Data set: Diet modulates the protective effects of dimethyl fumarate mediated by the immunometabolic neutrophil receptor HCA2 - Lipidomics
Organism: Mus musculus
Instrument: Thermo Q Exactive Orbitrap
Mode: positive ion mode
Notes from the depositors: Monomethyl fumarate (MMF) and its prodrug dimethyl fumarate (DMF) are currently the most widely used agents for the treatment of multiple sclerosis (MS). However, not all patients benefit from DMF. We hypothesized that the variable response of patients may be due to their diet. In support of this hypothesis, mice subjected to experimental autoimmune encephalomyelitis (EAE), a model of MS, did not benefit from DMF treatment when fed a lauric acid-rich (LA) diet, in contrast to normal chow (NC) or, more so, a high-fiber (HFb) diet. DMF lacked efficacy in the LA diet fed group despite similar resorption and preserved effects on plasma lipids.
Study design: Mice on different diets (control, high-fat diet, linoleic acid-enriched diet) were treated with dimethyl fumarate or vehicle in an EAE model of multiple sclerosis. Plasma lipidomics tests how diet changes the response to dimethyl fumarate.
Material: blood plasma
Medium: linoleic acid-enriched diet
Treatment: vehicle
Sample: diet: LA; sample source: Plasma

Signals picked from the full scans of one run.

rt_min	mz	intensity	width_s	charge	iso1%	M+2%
1.18	840.497	1.0e7	14	-	-	-
1.18	914.546	9.5e6	9	2	60	-
1.18	767.455	8.9e6	6	-	-	-
1.20	773.955	1.2e7	11	2	79	-
1.20	729.928	1.1e7	6	2	44	-
1.20	795.968	1.1e7	13	2	108	-
1.20	892.533	8.5e6	13	-	-	-
1.20	617.359	6.0e6	10	-	-	-
1.20	1238.723	4.0e6	24	-	-	-
1.23	748.907	1.3e7	13	2	69	-
1.23	606.365	1.3e7	6	2	60	-
1.23	481.258	1.2e7	8	-	-	-
1.23	806.960	1.2e7	11	2	86	-
1.23	837.461	1.0e7	13	-	-	-
1.23	573.334	1.0e7	8	-	-	-
1.23	630.856	9.2e6	13	-	-	-
1.23	828.972	9.1e6	15	2	75	-
1.23	437.232	8.8e6	8	-	-	-
1.23	850.985	8.3e6	8	2	72	-
1.23	880.985	7.8e6	10	-	-	-
1.23	525.284	7.5e6	10	-	-	-
1.23	1551.857	7.1e6	13	1	72	-
1.23	514.633	6.2e6	10	-	-	-
1.23	872.998	6.1e6	8	-	-	-
1.23	544.319	5.2e6	10	-	-	-
1.23	529.643	5.0e6	8	-	-	-
1.23	895.010	4.9e6	14	-	-	-
1.23	986.543	3.7e6	8	-	-	-
1.23	562.339	3.4e6	15	-	-	-
1.23	721.918	2.2e6	19	-	-	-
1.26	674.881	1.3e7	8	2	85	-
1.26	1507.832	1.1e7	13	1	54	-
1.26	697.396	9.4e6	14	2	51	-
1.26	1523.805	8.6e6	14	1	81	-
1.26	1463.806	8.6e6	10	1	99	-
1.26	652.869	7.4e6	15	2	113	-
1.26	1015.541	7.2e6	9	-	-	-
1.26	657.361	5.3e6	13	-	-	-
1.26	837.961	4.7e6	15	-	-	-
1.26	1611.858	4.6e6	10	-	-	-
1.26	660.856	4.6e6	15	-	-	-
1.26	541.258	4.3e6	11	-	-	-
1.26	902.998	4.0e6	15	-	-	-
1.29	1347.704	1.3e7	9	1	49	-
1.29	1303.675	1.3e7	9	1	48	-
1.29	1287.702	1.2e7	11	1	66	-
1.29	1259.650	1.2e7	11	-	-	-
1.29	1435.753	1.1e7	12	-	-	-
1.29	693.332	1.1e7	11	2	86	-
1.29	963.526	1.1e7	9	2	71	-
1.29	589.307	1.0e7	9	2	51	-
1.29	1419.779	1.0e7	13	1	108	-
1.29	1155.624	9.7e6	10	1	55	-
1.29	704.881	9.2e6	13	2	77	-
1.29	993.527	8.3e6	9	2	94	-
1.29	1215.624	8.2e6	11	-	-	-
1.29	1111.600	8.1e6	10	-	-	-
1.29	619.306	8.0e6	11	2	100	-
1.29	682.869	7.8e6	9	2	69	-
1.29	785.408	7.7e6	9	-	-	-
1.29	1567.833	7.1e6	9	-	-	-
1.29	1171.599	7.1e6	11	1	42	-
1.29	671.320	6.3e6	15	2	62	-
1.29	873.460	6.1e6	12	-	-	-
1.29	741.384	4.8e6	11	-	-	-
1.29	497.232	3.9e6	13	-	-	-
1.29	393.206	3.6e6	10	-	-	-
1.29	710.395	3.2e6	14	-	-	-
1.33	1331.729	1.2e7	13	1	86	-
1.33	793.434	7.5e6	13	-	-	-
1.33	1067.575	7.0e6	10	-	-	-
1.33	597.293	7.0e6	12	-	-	-
1.33	858.972	6.0e6	15	-	-	-
1.33	719.911	4.7e6	10	-	-	-
1.33	757.356	3.8e6	12	-	-	-
1.37	771.923	5.9e6	15	-	-	-
1.37	881.487	5.0e6	15	-	-	-
1.37	1282.750	4.2e6	21	-	-	-
1.37	1150.672	4.1e6	8	-	-	-
1.41	337.060	3.4e6	8	-	-	-
1.41	893.037	2.7e6	8	-	-	-
1.46	315.078	6.5e6	13	-	-	-
1.46	331.042	4.5e6	11	-	-	-
1.46	293.096	3.9e6	13	-	-	-
1.46	601.703	2.0e6	9	-	-	-
1.51	346.007	1.5e6	21	-	-	-
1.51	842.533	1.3e6	12	2	76	-
1.51	302.017	1.1e6	25	-	-	-
1.51	908.573	8.9e5	17	1	53	-
1.56	427.264	1.3e7	15	1	25	-
1.56	504.168	5.3e6	10	1	24	-
1.56	443.237	4.3e6	12	1	28	-
1.56	467.270	1.6e6	12	1	36	29
1.56	387.271	1.3e6	13	-	-	-
1.56	495.149	1.2e6	12	-	-	-
1.56	886.560	1.2e6	12	2	80	-
1.56	412.243	9.2e5	10	-	-	-
1.56	279.092	8.9e5	11	-	-	-
1.56	497.146	6.1e5	10	-	-	-
1.56	558.313	4.0e5	10	-	-	-
1.56	370.264	3.8e5	10	-	-	-
1.56	277.214	3.5e5	32	-	-	-
1.59	501.286	3.3e6	11	-	-	-
1.59	512.331	2.0e6	11	1	28	-
1.59	490.194	1.8e6	11	1	28	68
1.59	321.240	1.1e6	10	-	-	-
1.59	821.023	8.9e5	12	2	86	-
1.59	536.331	7.5e5	21	-	-	-
1.59	335.147	6.3e5	11	-	-	-
1.59	626.402	4.7e5	18	-	-	-
1.59	478.194	4.4e5	10	-	-	-
1.59	456.329	3.9e5	11	-	-	-
1.63	289.105	1.3e6	11	1	18	-
1.63	389.155	1.1e6	11	-	-	-
1.63	353.227	9.7e5	16	-	-	-
1.63	302.148	7.0e5	11	-	-	-
1.63	552.327	6.9e5	8	-	-	-
1.63	439.275	6.0e5	11	-	-	-
1.63	771.481	4.7e5	18	-	-	-
1.67	582.196	2.3e6	11	1	29	97
1.67	538.347	2.2e6	11	1	25	-
1.67	316.163	8.6e5	11	-	-	-
1.67	603.125	8.2e5	9	-	-	-
1.67	875.544	7.4e5	16	-	-	-
1.67	605.123	6.6e5	13	-	-	-
1.67	589.148	5.6e5	11	-	-	-
1.67	877.554	5.1e5	16	-	-	-
1.67	772.485	5.1e5	8	-	-	-
1.67	471.265	4.8e5	9	-	-	-
1.67	860.534	4.7e5	23	-	-	-
1.67	769.444	4.4e5	20	1	48	-
1.67	583.252	3.7e5	16	-	-	-
1.67	667.096	3.6e5	23	-	-	-
1.67	369.201	3.4e5	13	-	-	-
1.67	874.538	3.3e5	16	-	-	-
1.67	816.843	2.7e5	27	-	-	-
1.67	739.341	2.5e5	9	-	-	-
1.70	301.096	9.2e5	9	-	-	-
1.70	586.190	8.4e5	11	-	-	-
1.70	761.323	5.9e5	13	-	-	-
1.70	899.569	5.6e5	20	-	-	-
1.70	349.015	3.9e5	25	-	-	-
1.70	734.385	3.8e5	14	-	-	-
1.70	620.169	3.1e5	12	-	-	-
1.70	607.119	3.0e5	9	-	-	-
1.70	411.270	2.4e5	12	-	-	-
1.70	889.549	2.3e5	16	-	-	-
1.74	344.277	1.2e7	12	1	19	-
1.74	409.253	4.9e6	14	1	26	-
1.74	425.227	4.8e6	14	1	19	6
1.74	379.128	7.7e5	10	-	-	-
1.74	754.476	7.0e5	21	1	30	-
1.74	635.154	5.1e5	16	-	-	-
1.74	317.054	3.6e5	29	-	-	-
1.74	303.121	3.0e5	12	-	-	-
1.74	704.042	2.6e5	36	-	-	-
1.77	358.199	8.2e5	12	-	-	-
1.77	343.293	4.5e5	10	-	-	-
1.77	351.250	3.7e5	16	-	-	-
1.77	816.509	3.7e5	9	-	-	-
1.77	921.581	3.4e5	12	2	72	-
1.77	404.298	2.7e5	8	-	-	-
1.77	920.239	2.6e5	11	-	-	-
1.77	586.400	2.3e5	9	-	-	-
1.80	462.256	1.3e7	12	1	21	4
1.80	478.230	6.4e6	12	1	25	6
1.80	422.264	2.2e6	9	1	23	-
1.80	676.196	1.4e6	12	1	35	56
1.80	674.199	1.0e6	12	-	-	-
1.80	636.162	8.5e5	12	1	49	-
1.80	880.545	5.2e5	5	-	-	-
1.80	833.529	4.4e5	16	-	-	-
1.80	388.303	4.2e5	9	-	-	-
1.82	753.472	1.1e6	25	-	-	-
1.82	403.183	9.8e5	11	-	-	-
1.82	484.300	6.5e5	11	-	-	-
1.82	855.541	4.6e5	14	-	-	-
1.82	635.745	4.1e5	23	3	93	-
1.82	355.261	4.1e5	11	-	-	-
1.82	807.256	3.5e5	9	-	-	-
1.82	679.434	3.4e5	28	3	114	-
1.82	878.057	3.3e5	17	-	-	-
1.82	891.556	3.1e5	13	-	-	-
1.82	723.460	3.0e5	11	-	-	-
1.82	398.228	3.0e5	9	-	-	-
1.82	943.592	2.4e5	11	2	137	-
1.86	540.362	6.2e5	11	1	33	-
1.86	878.561	5.8e5	23	-	-	-
1.86	790.510	3.6e5	19	-	-	-
1.86	665.430	3.3e5	17	3	91	-
1.86	621.070	2.9e5	16	-	-	-
1.86	813.024	2.6e5	21	-	-	-
1.86	703.315	2.4e5	7	-	-	-
1.90	466.289	2.0e6	13	1	24	-
1.90	370.292	1.6e6	11	1	22	-
1.90	901.077	6.2e5	23	-	-	-
1.90	857.051	4.8e5	24	-	-	-
1.90	922.588	4.2e5	21	-	-	-
1.90	655.272	4.1e5	16	1	38	-
1.90	488.271	4.0e5	9	1	36	-
1.90	680.440	2.9e5	28	-	-	-
1.90	835.540	2.9e5	16	-	-	-
1.90	337.232	2.3e5	11	-	-	-
1.92	534.315	6.4e5	12	1	31	-
1.92	650.420	4.5e5	19	1	29	-
1.95	335.216	1.5e6	11	1	16	-
1.95	351.190	9.4e5	9	1	20	-
1.95	413.284	7.0e5	11	1	23	-
1.95	510.315	3.7e5	13	1	24	-
1.95	766.199	3.1e5	11	1	55	-
1.95	860.869	2.6e5	33	-	-	-
1.95	429.258	2.3e5	11	-	-	-
1.98	439.274	4.9e6	9	-	-	-
1.98	768.197	5.6e5	11	1	33	62
1.98	835.037	5.3e5	20	-	-	-
1.98	791.012	2.7e5	21	-	-	-
2.02	813.528	2.4e5	23	-	-	-
2.10	320.254	4.1e5	14	-	-	-
2.10	478.318	3.1e5	13	-	-	-
2.10	407.176	2.7e5	10	-	-	-
2.12	560.331	8.9e5	18	1	30	-
2.12	536.331	6.3e5	18	-	-	-
2.12	514.288	5.6e5	12	1	39	-
2.12	305.245	5.5e5	10	-	-	-
2.12	588.302	3.5e5	10	-	-	-
2.12	716.375	3.3e5	11	1	39	-
2.12	903.309	3.2e5	8	-	-	-
2.12	621.404	2.5e5	24	-	-	-
2.15	454.170	4.5e5	18	1	33	-
2.15	480.305	4.1e5	8	-	-	-
2.15	334.212	2.7e5	12	-	-	-
2.17	372.308	7.6e6	13	1	23	-
2.17	455.270	7.0e6	9	1	32	-
2.17	564.303	1.8e6	10	1	29	-
2.17	394.329	1.4e6	14	-	-	-
2.17	580.276	5.8e5	10	-	-	-
2.17	840.191	2.4e5	6	-	-	-
2.20	543.324	4.0e6	13	1	16	-
2.20	492.306	2.0e6	17	1	34	-
2.20	318.238	1.1e6	19	-	-	-
2.20	755.468	5.9e5	14	-	-	-
2.20	505.230	5.5e5	10	-	-	-
2.20	432.189	4.2e5	12	-	-	-
2.20	858.530	3.7e5	8	-	-	-
2.25	739.493	2.0e6	16	1	42	-
2.25	556.277	1.4e6	16	-	-	-
2.25	900.576	8.5e5	6	-	-	-
2.25	856.549	8.0e5	37	-	-	-
2.25	834.537	7.2e5	14	-	-	-
2.25	279.230	7.1e5	12	-	-	-
2.25	969.601	6.9e5	10	-	-	-
2.25	371.324	6.4e5	6	-	-	-
2.25	934.243	6.1e5	13	-	-	-
2.25	857.271	5.5e5	9	-	-	-
2.27	540.303	7.2e6	15	1	25	-
2.27	506.261	6.9e6	15	1	26	-
2.27	431.214	5.9e6	15	1	22	-
2.27	1007.601	3.1e6	9	1	73	-
2.27	835.287	1.2e6	12	-	-	-
2.27	925.574	1.1e6	12	-	-	-
2.27	859.534	9.0e5	9	-	-	-
2.27	903.812	8.6e5	7	-	-	-
2.27	558.275	6.7e5	9	-	-	-
2.27	869.784	6.5e5	9	-	-	-
2.27	959.096	5.5e5	14	-	-	-
2.32	957.587	1.2e7	13	1	48	-
2.32	450.295	9.7e6	13	1	21	-
2.32	985.619	5.4e6	10	1	53	-
2.32	398.324	2.3e6	10	-	-	-
2.32	506.321	1.9e6	10	-	-	-
2.32	481.230	1.7e6	12	-	-	-
2.32	500.310	1.5e6	13	1	28	-
2.32	858.779	8.5e5	9	2	69	-
2.32	846.528	8.2e5	13	-	-	-
2.32	361.272	7.7e5	7	-	-	-
2.32	738.468	5.2e5	13	-	-	-
2.36	961.620	1.3e7	12	1	49	-
2.36	983.602	1.1e7	12	1	47	-
2.36	1057.617	2.6e6	8	-	-	-
2.36	621.300	1.3e6	10	-	-	-
2.36	603.289	1.3e6	10	-	-	-
2.36	913.234	1.1e6	10	-	-	-
2.36	854.531	8.4e5	13	-	-	-
2.41	590.318	1.2e7	12	1	36	-
2.41	1009.617	1.1e7	12	1	67	-
2.41	1083.631	9.0e6	12	-	-	-
2.41	1011.634	8.2e6	12	1	36	-
2.41	532.277	5.3e6	12	1	24	-
2.41	457.230	5.0e6	12	-	-	-
2.41	606.292	4.2e6	12	-	-	-
2.41	1034.620	3.6e6	9	-	-	-
2.41	531.245	2.1e6	12	-	-	-
2.47	476.311	8.8e6	15	-	-	-
2.47	1059.633	8.7e6	12	-	-	-
2.47	550.326	3.9e6	9	-	-	-
2.51	1109.648	1.2e7	12	-	-	-
2.51	512.332	7.2e6	12	-	-	-
2.51	869.541	3.8e6	23	-	-	-
2.51	898.893	2.0e6	12	-	-	-
2.57	526.326	1.2e7	12	-	-	-
2.57	1604.978	3.5e6	16	-	-	-
2.62	840.192	3.9e6	22	-	-	-
2.62	942.919	2.1e6	33	-	-	-
2.62	854.867	2.0e6	29	-	-	-
2.62	1074.654	1.9e6	22	-	-	-
2.62	723.709	1.8e6	36	-	-	-
2.66	502.290	8.4e6	16	-	-	-
2.66	1001.651	5.3e6	10	-	-	-
2.66	914.819	2.1e6	29	-	-	-
2.66	869.207	1.9e6	32	-	-	-
2.70	1580.978	1.0e7	16	1	113	61
2.70	1321.815	4.3e6	10	-	-	-
2.70	1021.620	3.7e6	10	1	81	-
2.74	482.321	1.1e7	14	-	-	-
2.74	478.290	8.2e6	13	1	30	-
2.74	558.292	6.9e6	16	-	-	-
2.74	1077.622	4.5e6	17	1	98	-
2.74	532.337	4.3e6	16	-	-	-
2.74	822.014	3.2e6	16	2	84	-
2.74	1051.657	3.1e6	13	-	-	-
2.78	483.245	1.2e7	13	1	20	-
2.78	756.980	1.8e6	17	-	-	-
2.78	536.294	1.4e6	14	-	-	-
2.78	1036.638	1.4e6	14	-	-	-
2.80	1027.665	4.5e6	8	1	64	-
2.80	767.233	3.9e6	15	-	-	-
2.80	745.471	3.2e6	25	-	-	-
2.80	733.962	2.0e6	20	2	144	-
2.80	745.721	2.0e6	17	-	-	-
2.80	796.165	1.5e6	8	-	-	-
2.80	904.563	1.4e6	11	-	-	-
2.84	1066.682	1.3e7	27	-	-	-
2.84	1037.647	1.2e7	8	1	54	-
2.84	1088.666	8.1e6	11	-	-	-
2.84	756.226	4.5e6	20	-	-	-
2.84	767.484	3.9e6	19	-	-	-
2.84	789.497	2.9e6	15	2	56	-
2.84	833.272	2.6e6	10	-	-	-
2.84	1075.664	2.6e6	15	1	72	-
2.84	789.245	2.5e6	15	2	93	-
2.84	811.257	2.5e6	14	-	-	-
2.84	530.318	1.7e6	11	-	-	-
2.84	1007.959	1.6e6	13	-	-	-
2.84	712.953	1.4e6	11	-	-	-
2.87	1113.677	8.9e6	10	1	51	-
2.87	712.451	3.6e6	11	-	-	-
2.87	1137.677	3.6e6	10	1	61	-
2.87	777.988	3.0e6	11	-	-	-
2.87	972.606	2.9e6	15	-	-	-
2.87	844.277	2.8e6	13	-	-	-
2.87	1017.300	2.3e6	15	-	-	-
2.87	673.767	2.1e6	15	3	73	-
2.87	878.880	2.1e6	13	-	-	-
2.87	800.755	1.9e6	15	-	-	-
2.87	688.777	1.8e6	11	-	-	-
2.87	870.792	1.8e6	8	-	-	-
2.87	756.728	1.6e6	17	2	146	-
2.92	528.341	9.7e6	16	1	35	-
2.92	1115.694	8.9e6	13	1	58	-
2.92	584.307	5.9e6	13	-	-	-
2.92	755.976	5.2e6	13	2	82	-
2.92	400.339	4.9e6	13	-	-	-
2.92	734.966	4.1e6	13	-	-	-
2.92	723.207	3.8e6	15	-	-	-
2.92	552.340	3.1e6	11	-	-	-
2.92	701.446	3.0e6	20	-	-	-
2.92	644.752	2.8e6	21	-	-	-
2.92	959.270	2.8e6	19	3	94	-
2.92	1001.954	2.4e6	15	3	202	-
2.92	988.283	2.4e6	17	-	-	-
2.92	905.568	2.1e6	15	-	-	-
2.92	779.496	2.0e6	13	-	-	-
2.92	800.001	1.9e6	11	-	-	-
2.92	629.742	1.9e6	13	-	-	-
2.92	894.223	1.2e6	17	-	-	-
2.97	899.229	1.1e7	24	3	95	-
2.97	509.260	1.1e7	11	-	-	-
2.97	913.905	1.0e7	16	3	121	-
2.97	869.879	9.7e6	28	3	133	-
2.97	884.554	9.2e6	21	3	148	-
2.97	928.580	7.8e6	16	3	160	-
2.97	534.292	6.7e6	16	-	-	-
2.97	745.220	6.0e6	20	-	-	-
2.97	943.255	5.7e6	19	3	155	-
2.97	900.570	5.4e6	14	3	99	-
2.97	734.213	4.3e6	28	2	57	-
2.97	957.930	4.2e6	27	3	199	-
2.97	778.239	3.8e6	17	2	70	-
2.97	679.181	3.3e6	15	-	-	-
2.97	744.968	3.3e6	15	-	-	-
2.97	935.596	2.9e6	11	-	-	-
2.97	701.194	2.8e6	17	-	-	-
2.97	957.609	2.7e6	13	-	-	-
2.97	788.994	2.6e6	17	1	61	-
2.97	533.260	2.2e6	11	-	-	-
2.97	876.216	2.2e6	15	-	-	-
2.97	674.436	2.1e6	15	-	-	-
2.97	864.204	2.0e6	15	3	185	-
2.97	797.504	1.8e6	15	-	-	-
2.97	945.602	1.5e6	13	-	-	-
